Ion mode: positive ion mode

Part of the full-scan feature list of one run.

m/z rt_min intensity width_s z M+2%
153.949 18.27 7.1e0 4 - -
142.444 18.27 2.0e0 5 - -
171.996 18.27 8.1e0 15 - -
200.962 18.27 3.0e0 3 - -
141.001 18.28 7.1e0 4 - -
103.957 18.28 7.1e0 5 - -
157.056 18.28 2.0e0 5 - -
188.957 18.28 2.0e0 4 - -
234.945 18.29 7.1e0 3 - -
213.885 18.29 4.1e0 4 - -
145.932 18.31 3.0e1 7 - -
509.725 18.31 1.0e1 3 - -
109.024 18.31 3.0e0 2 - -
111.024 18.32 2.1e1 3 - -
159.970 18.32 3.2e1 3 - -
112.961 18.32 1.8e1 3 - -
143.961 18.33 3.3e1 5 - -
275.888 18.33 1.3e1 9 - -
102.015 18.33 6.1e0 7 - -
243.880 18.33 3.0e0 5 - -
105.963 18.34 9.1e0 2 - -
103.963 18.34 4.1e0 3 - -
118.944 18.35 2.1e1 6 - -
115.973 18.35 1.6e1 3 - -
116.976 18.35 6.1e0 5 - -
135.950 18.36 9.1e0 8 - -
163.944 18.36 8.1e0 3 - -
406.803 18.36 7.1e0 3 - -
270.889 18.36 6.1e0 4 - -
125.968 18.36 6.1e0 7 - -
408.793 18.38 2.8e1 4 - -
102.093 18.38 4.1e0 6 - -
171.147 18.38 4.1e0 4 - -
259.896 18.38 1.8e1 5 - -
108.959 18.38 6.1e0 3 - -
129.959 18.38 6.1e0 7 - -
115.963 18.39 1.7e1 5 - -
117.938 18.40 2.4e1 17 - -
100.514 18.41 6.1e0 4 - -
131.935 18.42 7.9e0 6 - -
